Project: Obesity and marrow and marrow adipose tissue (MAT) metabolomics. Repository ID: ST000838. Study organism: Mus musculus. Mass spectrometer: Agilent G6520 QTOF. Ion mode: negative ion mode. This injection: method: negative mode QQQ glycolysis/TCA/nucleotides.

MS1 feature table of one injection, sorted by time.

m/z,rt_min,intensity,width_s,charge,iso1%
297.031,31.13,9.8e2,17,-,-
330.980,31.14,1.6e3,14,-,-
241.221,31.14,8.3e2,22,-,-
341.035,31.16,1.4e3,158,-,-
253.017,31.16,1.0e3,10,-,-
488.283,31.18,1.4e3,27,-,-
270.901,31.19,1.2e3,11,-,-
331.101,31.19,9.6e2,7,-,-
288.069,31.21,1.0e3,8,-,-
177.045,31.21,9.3e2,8,-,-
473.269,31.21,8.2e2,35,-,-
289.105,31.21,7.9e2,15,-,-
530.310,31.21,7.8e2,56,-,-
250.043,31.23,8.4e2,13,-,-
318.067,31.23,7.7e2,18,-,-
238.979,31.24,8.5e2,5,-,-
516.279,31.26,8.0e2,7,-,-
663.346,31.26,7.9e2,8,-,-
291.102,31.26,7.6e2,20,-,-
250.986,31.28,1.3e3,8,-,-
309.104,31.28,1.1e3,117,-,-
241.219,31.31,1.0e3,93,-,-
462.271,31.31,9.7e2,27,-,-
288.072,31.36,1.0e3,22,-,-
671.339,31.39,7.9e2,46,-,-
281.251,31.41,1.1e3,36,-,-
586.348,31.41,7.7e2,30,-,-
208.074,31.43,1.3e3,315,-,-
326.026,31.43,1.2e3,30,-,-
285.105,31.43,8.6e2,14,-,-
275.112,31.46,8.8e2,17,-,-
255.826,31.48,1.1e3,10,-,-
513.300,31.48,1.0e3,12,-,-
331.102,31.49,1.1e3,18,-,-
317.093,31.49,8.0e2,8,-,-
330.981,31.51,1.6e3,12,-,-
472.252,31.51,9.4e2,33,-,-
329.928,31.51,9.3e2,35,-,-
194.988,31.54,8.9e2,12,-,-
513.292,31.54,8.4e2,33,-,-
460.231,31.54,7.7e2,5,-,-
260.922,31.56,1.0e3,48,-,-
250.042,31.56,9.9e2,9,-,-
444.248,31.56,9.5e2,12,-,-
463.270,31.58,1.2e3,37,-,-
352.862,31.58,9.3e2,89,-,-
164.839,31.58,7.7e2,82,-,-
372.141,31.58,7.4e2,21,-,-
250.982,31.61,1.3e3,27,-,-
502.262,31.61,9.5e2,33,-,-
390.132,31.61,8.0e2,63,-,-
433.293,31.63,1.1e3,9,-,-
253.220,31.63,8.4e2,34,-,-
275.109,31.64,8.3e2,10,-,-
291.103,31.64,7.7e2,17,-,-
253.019,31.66,1.1e3,7,-,-
294.890,31.66,1.1e3,22,-,-
297.032,31.66,1.1e3,36,-,-
212.934,31.66,1.1e3,16,-,-
416.274,31.68,7.8e2,24,-,-
196.907,31.68,7.3e2,27,-,-
515.286,31.69,1.1e3,101,-,-
444.240,31.69,9.5e2,9,-,-
257.927,31.71,1.5e3,19,-,-
488.278,31.71,1.4e3,14,-,-
486.253,31.71,8.0e2,17,-,-
329.096,31.72,1.4e3,77,-,-
293.181,31.72,9.0e2,83,-,-
444.246,31.72,9.0e2,12,-,-
622.328,31.74,8.8e2,83,-,-
517.283,31.74,8.7e2,26,-,-
195.905,31.74,8.5e2,10,-,-
155.951,31.74,7.7e2,4,-,-
346.881,31.76,1.1e3,88,-,-
331.923,31.76,8.2e2,88,-,-
253.016,31.77,1.2e3,7,-,-
462.272,31.77,7.4e2,4,-,-
177.042,31.79,1.4e3,48,-,-
276.053,31.79,1.2e3,58,-,-
331.100,31.84,1.1e3,69,-,-
389.011,31.84,7.9e2,10,-,-
473.273,31.84,7.9e2,9,-,-
212.932,31.86,1.4e3,34,-,-
208.072,31.87,1.2e3,18,-,-
235.925,31.87,9.6e2,34,-,-
474.845,31.87,7.3e2,50,-,-
285.105,31.89,8.6e2,5,-,-
389.122,31.91,1.2e3,79,-,-
253.020,31.92,1.2e3,7,-,-
635.356,31.92,8.1e2,31,-,-
171.140,31.94,7.6e2,29,-,-
275.108,31.96,1.0e3,25,-,-
505.274,31.96,8.0e2,17,-,-
622.321,31.99,7.4e2,9,-,-
263.058,32.01,1.1e3,81,-,-
177.045,32.01,1.1e3,11,-,-
250.042,32.02,8.8e2,17,-,-
404.996,32.02,7.7e2,8,-,-
259.924,32.04,1.3e3,45,-,-
270.909,32.06,1.1e3,4,-,-
276.052,32.07,1.3e3,39,-,-
253.019,32.09,1.2e3,8,-,-
490.279,32.09,7.4e2,17,-,-
357.000,32.11,1.3e3,7,-,-
326.024,32.11,1.3e3,117,-,-
440.877,32.11,8.2e2,90,-,-
389.127,32.14,8.1e2,13,-,-
365.035,32.14,7.9e2,39,-,-
330.973,32.16,1.4e3,7,-,-
313.913,32.16,1.2e3,15,-,-
472.249,32.17,8.4e2,16,-,-
358.159,32.17,7.7e2,6,-,-
502.263,32.19,9.3e2,48,-,-
486.253,32.19,9.0e2,22,-,-
480.977,32.19,7.6e2,22,-,-
294.892,32.21,1.1e3,60,-,-
444.244,32.22,9.4e2,18,-,-
501.268,32.26,1.2e3,146,-,-
285.104,32.26,1.1e3,85,-,-
275.105,32.26,9.4e2,9,-,-
214.917,32.26,9.3e2,96,-,-
193.055,32.26,7.9e2,25,-,-
276.935,32.27,1.1e3,92,-,-
463.272,32.29,9.1e2,31,-,-
194.989,32.29,8.0e2,12,-,-
263.056,32.31,7.8e2,8,-,-
365.893,32.36,1.2e3,61,-,-
513.295,32.36,7.7e2,25,-,-
270.902,32.37,1.3e3,11,-,-
195.907,32.39,7.6e2,90,-,-
177.043,32.40,1.1e3,45,-,-
209.068,32.42,1.2e3,21,-,-
486.261,32.42,9.3e2,15,-,-
195.035,32.44,9.1e2,52,-,-
212.933,32.49,1.3e3,23,-,-
444.246,32.49,9.6e2,27,-,-
488.274,32.49,7.9e2,12,-,-
136.936,32.50,8.1e2,9,-,-
257.928,32.52,1.6e3,156,-,-
329.097,32.52,1.2e3,53,-,-
253.018,32.52,1.1e3,17,-,-
250.041,32.54,1.1e3,17,-,-
462.273,32.55,7.7e2,24,-,-
316.063,32.57,8.2e2,6,-,-
257.825,32.57,7.7e2,10,-,-
250.982,32.60,1.5e3,137,-,-
330.977,32.62,1.5e3,42,-,-
209.066,32.62,1.0e3,27,-,-
270.909,32.64,1.2e3,11,-,-
472.249,32.64,1.1e3,25,-,-
230.990,32.65,1.2e3,6,-,-
442.871,32.65,8.3e2,102,-,-
276.055,32.67,1.1e3,24,-,-
255.825,32.67,1.0e3,63,-,-
212.934,32.69,1.3e3,11,-,-
293.181,32.69,7.7e2,31,-,-
257.822,32.70,7.8e2,46,-,-
463.269,32.72,9.6e2,12,-,-
289.090,32.72,7.8e2,11,-,-
253.017,32.74,1.1e3,11,-,-
494.974,32.74,7.5e2,26,-,-
276.053,32.77,1.4e3,42,-,-
430.978,32.77,1.1e3,14,-,-
338.903,32.77,1.0e3,7,-,-
347.095,32.77,1.0e3,24,1,38
515.290,32.77,9.9e2,10,-,-
241.219,32.77,8.9e2,112,-,-
389.126,32.77,7.5e2,4,-,-
488.278,32.80,1.0e3,23,-,-
503.279,32.87,1.3e3,80,-,-
486.254,32.87,9.9e2,55,-,-
233.060,32.89,9.6e2,8,-,-
472.248,32.89,9.5e2,30,-,-
191.021,32.89,7.7e2,61,-,-
164.838,32.89,7.7e2,31,-,-
338.900,32.90,1.4e3,122,-,-
316.068,32.90,1.2e3,11,-,-
622.332,32.90,1.0e3,11,-,-
174.061,32.92,9.0e2,19,-,-
260.920,32.94,9.5e2,21,-,-
276.936,32.94,8.1e2,6,-,-
265.151,32.95,1.1e3,153,-,-
230.988,32.97,1.5e3,108,-,-
263.056,32.97,8.9e2,8,-,-
430.977,32.99,1.1e3,56,-,-
177.040,33.00,1.0e3,7,-,-
171.138,33.00,8.5e2,54,-,-
529.291,33.02,1.1e3,53,-,-
275.109,33.02,9.3e2,11,-,-
270.909,33.03,1.1e3,22,-,-
329.093,33.03,9.9e2,6,-,-
253.219,33.03,8.7e2,36,-,-
211.933,33.05,1.5e3,34,-,-
389.120,33.05,1.1e3,16,-,-
177.044,33.07,1.1e3,17,-,-
195.035,33.07,1.1e3,50,-,-
285.098,33.07,9.6e2,10,-,-
515.287,33.07,8.9e2,10,-,-
280.984,33.07,7.6e2,7,-,-
365.892,33.10,1.3e3,101,-,-
209.068,33.10,9.8e2,25,-,-
502.261,33.10,8.0e2,12,-,-
276.935,33.12,1.1e3,60,-,-
313.909,33.13,1.1e3,12,-,-
294.891,33.13,8.9e2,41,-,-
415.182,33.13,7.9e2,82,-,-
329.098,33.15,1.1e3,6,-,-
281.252,33.18,9.7e2,40,-,-
444.243,33.18,8.8e2,60,-,-
111.002,33.18,7.7e2,4,-,-
193.056,33.20,9.1e2,67,-,-
488.278,33.20,7.4e2,6,-,-
502.254,33.22,9.4e2,10,-,-
275.108,33.22,8.0e2,24,-,-
338.904,33.22,7.9e2,6,-,-
293.180,33.25,7.4e2,20,-,-
284.269,33.27,1.3e3,16,-,-
270.901,33.27,1.2e3,13,-,-
212.932,33.28,1.6e3,84,-,-
488.282,33.28,1.2e3,15,-,-
331.106,33.30,1.0e3,10,-,-
111.003,33.30,7.4e2,19,-,-
329.095,33.32,1.1e3,24,-,-
365.034,33.32,7.7e2,88,-,-
164.839,33.33,8.9e2,77,-,-
297.153,33.33,8.0e2,10,-,-
513.293,33.33,7.8e2,32,-,-
280.986,33.37,1.1e3,33,-,-
316.066,33.38,1.4e3,42,-,-
350.863,33.38,7.7e2,15,-,-
250.978,33.40,1.0e3,14,-,-
196.906,33.40,7.4e2,65,-,-
304.068,33.42,8.6e2,19,-,-
235.927,33.42,7.9e2,22,-,-
527.279,33.42,7.7e2,14,-,-
288.070,33.43,1.2e3,77,-,-
347.091,33.43,1.0e3,88,-,-
444.981,33.43,8.7e2,113,-,-
472.247,33.47,8.4e2,23,-,-
517.276,33.48,8.1e2,10,-,-
372.136,33.48,7.5e2,12,-,-
136.936,33.50,9.9e2,84,-,-
325.186,33.52,1.5e3,81,-,-
486.252,33.52,9.0e2,22,-,-
586.349,33.53,1.2e3,120,-,-
297.031,33.53,1.1e3,168,-,-
338.899,33.53,8.8e2,25,-,-
263.058,33.55,1.2e3,80,-,-
389.122,33.55,8.0e2,41,-,-
329.098,33.57,1.1e3,24,-,-
515.291,33.57,1.0e3,11,-,-
193.054,33.58,8.8e2,5,-,-
253.019,33.60,1.1e3,16,-,-
235.924,33.62,9.8e2,57,-,-
326.027,33.63,9.3e2,12,-,-
253.220,33.63,7.4e2,44,-,-
284.273,33.65,1.4e3,9,-,-
111.002,33.65,8.3e2,69,-,-
257.822,33.66,9.1e2,7,-,-
260.922,33.66,7.9e2,36,-,-
346.881,33.68,9.2e2,37,-,-
317.098,33.68,7.6e2,13,-,-
157.125,33.68,7.5e2,37,-,-
293.180,33.71,9.5e2,13,-,-
472.246,33.71,7.7e2,7,-,-
195.036,33.73,1.0e3,40,-,-
253.017,33.75,1.1e3,5,-,-
230.990,33.76,1.3e3,9,-,-
209.067,33.78,1.2e3,63,-,-
486.256,33.78,1.0e3,35,-,-
331.103,33.78,8.9e2,19,-,-
330.979,33.81,1.6e3,47,-,-
260.923,33.81,8.4e2,23,-,-
388.139,33.81,7.3e2,19,-,-
285.103,33.85,1.1e3,24,-,-
275.109,33.88,1.0e3,31,-,-
529.295,33.88,8.8e2,27,-,-
177.044,33.90,1.1e3,47,-,-
193.057,33.90,9.7e2,19,-,-
214.917,33.90,8.0e2,34,-,-
488.277,33.93,9.1e2,40,-,-
280.989,33.96,9.2e2,7,-,-
233.062,33.96,9.0e2,16,-,-
265.151,34.00,1.0e3,43,-,-
171.140,34.01,1.2e3,65,-,-
270.901,34.05,1.0e3,24,-,-
193.057,34.05,8.9e2,22,-,-
253.018,34.06,1.0e3,30,-,-
174.060,34.06,7.4e2,27,-,-
250.045,34.08,1.2e3,12,-,-
294.893,34.08,7.8e2,54,-,-
293.895,34.11,1.1e3,91,-,-
365.036,34.11,7.4e2,14,-,-
330.977,34.13,1.5e3,16,-,-
502.257,34.13,7.7e2,9,-,-
503.283,34.15,1.0e3,14,-,-
304.066,34.16,8.6e2,22,-,-
317.096,34.16,7.8e2,19,-,-
250.039,34.16,7.5e2,5,-,-
430.977,34.21,9.7e2,38,-,-
529.289,34.21,9.2e2,7,-,-
331.102,34.23,9.6e2,18,-,-
276.936,34.23,8.0e2,15,-,-
297.035,34.26,8.5e2,11,-,-
389.121,34.26,8.4e2,31,-,-
304.070,34.28,7.5e2,8,-,-
250.982,34.29,1.2e3,17,-,-
212.931,34.29,1.1e3,22,-,-
486.256,34.29,8.7e2,24,-,-
331.923,34.31,7.9e2,16,-,-
276.052,34.33,1.1e3,6,-,-
177.044,34.36,1.1e3,12,-,-
304.065,34.36,8.3e2,14,-,-
389.126,34.36,8.3e2,11,-,-
502.263,34.36,8.0e2,19,-,-
285.102,34.39,1.2e3,24,-,-
293.182,34.39,9.3e2,53,-,-
488.275,34.39,8.0e2,14,-,-
253.220,34.39,7.9e2,20,-,-
253.021,34.43,1.0e3,15,-,-
177.041,34.44,9.5e2,19,-,-
270.906,34.48,1.1e3,28,-,-
335.904,34.48,9.3e2,14,-,-
488.280,34.49,7.9e2,7,-,-
331.104,34.51,8.9e2,8,-,-
502.269,34.51,7.7e2,16,-,-
233.062,34.51,7.4e2,19,-,-
501.267,34.54,1.0e3,9,-,-
212.934,34.58,1.3e3,36,-,-
136.936,34.58,9.2e2,41,-,-
285.104,34.73,9.2e2,14,-,-
196.903,34.73,7.6e2,7,-,-
370.870,34.74,9.5e2,8,-,-
529.291,34.74,8.8e2,32,-,-
276.935,34.78,8.3e2,18,-,-
293.183,34.78,7.7e2,9,-,-
311.912,34.79,1.4e3,4,-,-
486.257,34.81,7.5e2,9,-,-
297.034,34.83,9.6e2,5,-,-
